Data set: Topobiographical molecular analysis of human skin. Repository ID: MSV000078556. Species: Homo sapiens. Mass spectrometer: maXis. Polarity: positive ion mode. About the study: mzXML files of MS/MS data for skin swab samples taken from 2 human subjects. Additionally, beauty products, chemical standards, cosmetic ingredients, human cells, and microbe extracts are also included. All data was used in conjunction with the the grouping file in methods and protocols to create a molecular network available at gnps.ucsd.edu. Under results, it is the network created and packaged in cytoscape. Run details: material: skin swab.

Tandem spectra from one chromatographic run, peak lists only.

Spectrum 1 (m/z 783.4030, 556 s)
337.104	100
338.106	32
365.131	18
339.111	10
233.181	9
469.327	8
561.447	7
273.191	7
775.051	7
255.230	6
781.611	6
115.111	6
163.082	6
214.153	6

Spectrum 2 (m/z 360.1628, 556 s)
163.074	100
105.032	52
164.078	20
107.965	5
106.035	5
158.963	3
107.036	3
205.083	3
228.896	3
289.165	3
343.198	3
163.120	3

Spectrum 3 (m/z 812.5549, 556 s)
365.133	100
810.117	36
809.609	27
810.615	25
366.138	22
337.109	8
338.103	7
367.137	7
175.133	7
115.111	6
173.151	6
561.461	6
809.062	5
233.175	5

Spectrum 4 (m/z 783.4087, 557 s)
337.103	100
338.105	29
365.136	18
339.115	7
503.291	7
561.438	7
255.236	7
233.175	7
117.087	6
669.965	6
553.431	5
301.716	5
472.855	5
324.892	5

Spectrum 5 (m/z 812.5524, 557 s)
365.133	100
809.618	34
366.137	29
810.116	26
810.617	22
173.151	13
115.110	8
337.104	8
231.194	7
367.143	6
801.084	4
227.197	4
232.202	3
646.428	3

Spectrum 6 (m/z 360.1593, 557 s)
163.074	100
105.033	28
164.076	19
340.349	3
106.036	3
116.048	3
121.099	3
165.076	3
201.015	3
225.871	3
338.883	3
327.107	2

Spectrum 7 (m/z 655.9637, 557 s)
337.099	100
173.152	68
338.109	56
175.132	38
231.192	37
233.177	37
301.212	37
117.088	36
401.228	33
589.469	30
328.265	26
269.716	24
298.738	24
159.136	22

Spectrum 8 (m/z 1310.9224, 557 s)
173.149	100
455.380	86
815.723	86
337.874	82
430.243	82
843.334	82
367.156	79
374.237	79
604.668	79
717.347	79
550.513	75
669.971	75
727.404	75
366.136	71

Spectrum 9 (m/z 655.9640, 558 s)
173.153	100
231.194	59
269.718	55
115.112	37
338.108	37
233.173	33
117.092	30
337.106	30
298.744	29
289.236	27
653.519	26
327.755	23
463.361	23
232.199	22

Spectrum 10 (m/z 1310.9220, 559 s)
173.157	100
669.966	63
117.090	61
747.744	53
489.316	51
165.128	49
680.547	49
830.846	49
841.557	49
175.129	47
242.852	47
575.757	47
365.140	45
317.181	43

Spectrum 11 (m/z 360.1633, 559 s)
163.075	100
105.032	23
164.078	16
107.965	4
165.078	4
217.155	3
96.045	3
123.083	3
343.121	3
184.888	2
117.051	2

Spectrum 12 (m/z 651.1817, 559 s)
337.105	100
338.107	34
339.109	7
647.536	5
649.495	5
101.094	4
233.174	4
173.150	4
365.136	3
336.130	3
648.533	3
116.085	3
648.390	3
649.453	3

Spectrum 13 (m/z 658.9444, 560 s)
655.993	100
656.493	66
173.152	46
657.004	38
117.089	35
231.195	30
269.717	27
243.175	25
233.172	23
301.211	23
115.110	21
327.759	20
214.155	19
272.196	18

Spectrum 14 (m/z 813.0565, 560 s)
365.133	100
809.614	70
810.115	69
810.616	67
811.108	43
173.152	33
366.138	24
117.088	14
337.101	14
115.111	12
231.196	11
589.480	11
289.239	10
801.599	10

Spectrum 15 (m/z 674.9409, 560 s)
365.134	100
337.103	49
255.229	13
671.468	12
670.973	10
107.964	10
343.149	10
672.496	8
163.074	7
589.476	7
366.129	7
360.172	6
367.334	6
660.544	6

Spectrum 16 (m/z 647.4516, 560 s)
337.103	100
338.104	17
173.151	13
261.105	8
289.232	6
174.152	6
231.196	6
248.053	6
645.474	5
240.136	5
150.062	5
383.334	5
116.115	5
141.110	5

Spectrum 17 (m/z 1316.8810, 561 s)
1312.989	100
1311.995	43
369.790	24
1313.997	24
663.496	22
231.191	21
783.631	21
648.444	20
669.462	20
1314.978	20
225.107	19
99.081	18
243.844	17
337.103	17

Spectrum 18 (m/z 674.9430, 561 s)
365.134	100
337.102	39
255.230	26
671.477	15
672.525	9
670.972	8
673.025	7
360.175	7
227.198	6
589.534	6
163.077	6
666.463	6
670.461	5
666.957	5

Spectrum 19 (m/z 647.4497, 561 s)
337.102	100
647.441	12
338.102	12
365.134	11
645.471	10
149.058	9
411.362	8
290.230	7
233.172	6
644.571	6
225.187	6
261.102	6
291.214	6
298.729	6

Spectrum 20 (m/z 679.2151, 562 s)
365.134	100
337.103	51
366.136	20
338.106	10
255.231	10
677.451	4
367.139	4
675.970	2
175.133	2
676.481	2

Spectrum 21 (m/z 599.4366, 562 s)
411.360	100
412.363	48
277.177	21
365.133	20
295.190	20
267.234	18
253.209	16
263.134	14
133.100	13
296.194	12
317.175	12
167.107	12
581.432	12
585.492	12

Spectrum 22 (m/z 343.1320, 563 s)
163.075	100
105.032	37
164.077	29
309.210	14
286.100	10
223.131	9
106.036	9
135.117	9
261.110	8
151.977	7
139.112	7
189.055	7
285.277	7
285.824	7

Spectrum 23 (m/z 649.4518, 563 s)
337.103	100
338.107	18
561.459	7
365.140	5
261.106	5
647.462	5
646.422	4
647.525	4
117.089	3
562.446	3
645.289	3
629.968	3
647.427	3
183.102	3

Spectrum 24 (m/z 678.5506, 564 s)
365.134	100
337.103	62
338.106	18
366.136	15
255.230	6
283.263	4
367.144	4
141.115	4
199.166	3
233.076	3
664.462	3
674.975	3
327.077	3
663.444	3

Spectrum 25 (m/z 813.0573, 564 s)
365.135	100
366.138	26
810.116	26
809.614	23
810.622	18
173.152	8
811.118	7
367.139	6
115.108	4
117.089	3
295.255	2
175.133	2
469.329	2
283.254	2

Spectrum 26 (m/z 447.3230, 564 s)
149.022	100
167.032	59
150.027	24
121.024	16
307.190	16
141.157	15
365.131	13
444.337	11
168.036	10
211.222	9
445.352	9
213.148	8
369.315	8
433.350	7

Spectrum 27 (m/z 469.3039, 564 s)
329.169	100
119.086	84
329.240	84
239.112	77
207.030	74
214.969	71
95.083	68
283.185	68
377.135	68
451.262	68
183.095	65
195.134	65
221.137	65
239.149	65

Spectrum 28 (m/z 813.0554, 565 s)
365.134	100
809.616	86
810.117	80
810.616	68
173.152	35
366.136	27
811.116	20
115.110	19
367.142	16
233.174	10
175.128	9
174.155	9
561.455	8
337.098	8

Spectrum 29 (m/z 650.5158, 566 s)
337.102	100
338.106	37
365.130	7
366.137	6
402.332	5
142.082	4
236.203	4
119.086	4
217.180	4
269.712	4
309.246	4
337.162	4
184.134	4
241.197	4

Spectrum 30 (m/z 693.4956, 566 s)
115.112	100
365.132	98
561.440	98
173.152	91
690.512	91
685.028	69
686.014	62
337.100	61
685.524	58
327.761	44
691.165	44
123.084	42
393.225	41
175.128	39

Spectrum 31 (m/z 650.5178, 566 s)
337.102	100
338.108	31
255.233	5
173.151	5
648.476	5
334.278	5
402.333	4
261.106	4
648.571	4
343.233	4
646.552	4
179.089	3
365.129	3
357.783	3

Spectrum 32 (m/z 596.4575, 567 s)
295.185	100
153.089	20
213.114	14
183.098	14
277.188	13
563.460	12
151.111	12
279.191	12
283.258	11
150.100	10
317.164	9
149.097	9
199.162	9
296.186	9

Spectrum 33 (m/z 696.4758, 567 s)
693.528	100
694.030	96
694.536	58
685.516	21
173.152	20
115.110	14
233.176	14
261.110	14
247.170	13
338.100	13
381.116	13
365.140	12
561.451	12
615.490	12

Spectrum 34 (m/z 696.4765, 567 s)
693.530	100
694.030	89
694.532	42
175.131	9
117.089	9
685.018	9
115.110	8
365.129	7
686.027	7
353.080	7
694.875	6
685.517	6
173.152	6
687.497	6

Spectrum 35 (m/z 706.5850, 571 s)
365.134	100
366.139	23
283.261	15
367.141	7
173.151	6
227.196	6
704.999	6
703.995	5
116.115	4
704.495	4
255.231	3
703.501	3
343.158	3
281.252	3

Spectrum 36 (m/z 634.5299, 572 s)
255.230	100
256.230	40
365.125	19
199.167	18
239.253	14
282.246	11
412.786	10
450.367	10
141.110	10
254.714	10
261.105	10
111.078	9
236.197	9
95.087	9

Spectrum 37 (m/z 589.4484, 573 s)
587.467	100
255.230	78
284.272	42
365.129	37
321.237	32
281.242	30
337.103	29
256.237	27
249.107	26
338.108	26
151.111	23
228.196	23
314.274	23
241.214	22

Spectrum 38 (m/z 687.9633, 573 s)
685.015	100
685.515	66
173.152	54
686.013	47
231.194	40
269.718	36
298.742	32
233.175	31
115.111	27
347.278	19
175.132	18
117.091	18
289.234	16
240.734	16

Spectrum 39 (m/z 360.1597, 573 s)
163.073	100
105.032	33
164.078	15
106.035	8
107.039	3
221.110	3
295.098	3
325.197	3
97.018	3
132.986	3
201.069	3
238.973	3
123.942	2
314.749	2

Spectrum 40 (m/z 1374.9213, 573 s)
1371.016	100
1370.018	95
1372.040	47
589.483	39
93.066	38
1372.905	38
808.727	36
115.115	33
233.075	33
250.144	33
351.125	33
365.127	33
535.463	33
214.966	32

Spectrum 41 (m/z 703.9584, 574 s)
365.134	100
366.137	13
163.074	9
699.987	7
283.261	6
343.154	6
344.161	5
700.494	5
701.490	4
699.493	4
367.137	4
379.246	4
115.110	3
227.201	3

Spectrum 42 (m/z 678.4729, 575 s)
365.135	100
337.104	48
366.137	27
338.107	10
117.088	5
675.524	4
675.475	4
115.111	4
367.141	3
284.263	2
297.278	2
309.274	2

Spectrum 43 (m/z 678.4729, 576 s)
365.134	100
337.103	56
366.137	19
338.104	12
367.140	5
675.459	4
233.171	3
283.261	2
231.190	2
664.470	2

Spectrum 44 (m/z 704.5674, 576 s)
365.134	100
366.136	14
281.245	8
163.074	7
173.151	6
343.150	4
701.552	3
337.106	3
141.113	3
533.430	3
105.033	3
135.000	3
687.572	3
282.245	3

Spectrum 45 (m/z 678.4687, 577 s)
365.135	100
337.104	47
366.137	19
338.106	9
367.138	7
173.152	5
675.972	4
141.114	3
283.262	3
284.258	2
676.596	2
339.115	2
261.105	2

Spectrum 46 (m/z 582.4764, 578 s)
311.257	100
547.467	34
312.261	23
119.081	16
313.272	15
548.478	15
267.159	15
513.381	13
295.225	11
329.201	11
95.087	10
243.184	10
365.130	10
111.079	9

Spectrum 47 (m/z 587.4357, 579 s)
281.241	100
295.260	61
365.135	53
311.250	40
387.309	34
251.199	30
282.250	30
312.263	29
255.243	26
165.128	25
218.922	25
569.530	25
141.115	24
216.171	22

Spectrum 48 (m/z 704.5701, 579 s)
365.136	100
366.138	31
105.029	10
281.248	8
283.270	6
701.545	5
163.075	5
343.153	5
702.979	5
174.141	4
702.556	4
533.424	4
157.118	4
281.188	4

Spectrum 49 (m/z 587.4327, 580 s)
267.231	100
281.243	91
313.270	72
584.441	71
301.274	69
282.251	67
312.257	62
365.139	59
584.480	59
337.099	55
570.506	53
175.953	48
227.209	47
297.243	47

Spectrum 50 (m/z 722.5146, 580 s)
588.467	100
587.461	90
283.265	57
720.209	48
720.542	48
719.884	46
445.306	45
115.108	43
231.192	42
718.477	39
173.154	37
307.262	37
719.604	35
718.626	32

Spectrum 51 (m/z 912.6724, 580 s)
115.109	100
173.151	83
365.138	83
909.725	64
117.089	62
233.170	58
295.256	58
175.133	55
323.292	52
575.458	52
910.696	48
371.233	43
571.442	42
214.156	41

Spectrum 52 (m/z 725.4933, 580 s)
723.050	100
722.551	74
723.555	64
337.103	23
117.086	20
588.461	18
587.463	18
173.151	17
589.491	14
365.130	13
175.136	12
233.175	11
685.442	11
366.136	10

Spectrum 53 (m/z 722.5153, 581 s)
283.261	100
173.152	92
233.174	82
337.101	75
720.627	66
587.459	64
575.455	63
714.029	62
714.540	62
117.090	61
115.110	43
685.446	43
231.203	39
719.871	37

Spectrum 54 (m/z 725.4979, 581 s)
723.052	100
722.549	93
723.554	42
173.153	27
587.457	13
117.092	12
231.193	10
685.433	10
337.104	9
365.132	9
721.871	8
115.109	8
298.746	7
588.461	7

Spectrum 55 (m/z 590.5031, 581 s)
255.229	100
256.236	22
227.199	16
395.371	15
555.495	11
228.215	10
578.014	10
365.140	10
588.469	10
587.475	9
199.169	9
337.100	9
405.313	9
406.323	9

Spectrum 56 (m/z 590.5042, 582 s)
255.230	100
256.233	31
227.198	23
199.168	16
337.103	11
588.466	10
573.510	10
283.273	9
228.203	8
141.108	7
195.120	7
366.136	7
113.092	7
421.369	7

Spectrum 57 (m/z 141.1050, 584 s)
112.086	100
98.071	29
115.960	16
126.968	10
116.972	9
118.966	8
119.975	8

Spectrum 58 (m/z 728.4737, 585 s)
725.531	100
725.029	64
726.032	57
726.533	25
173.152	8
115.109	5
232.199	5
724.565	5
724.058	4
716.511	4
309.280	4
717.519	4
272.697	3
231.193	3

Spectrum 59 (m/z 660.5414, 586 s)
283.261	100
281.247	96
255.233	33
269.246	29
284.266	28
270.251	27
227.202	23
575.466	23
173.156	21
645.558	21
282.247	20
225.183	17
253.217	16
256.241	16

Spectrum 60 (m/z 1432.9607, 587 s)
1429.079	100
1428.081	55
1430.078	55
1429.195	42
1431.085	29
298.290	27
576.469	27
343.180	26
701.014	26
273.165	24
883.827	24
1073.777	24
233.079	23
273.260	23
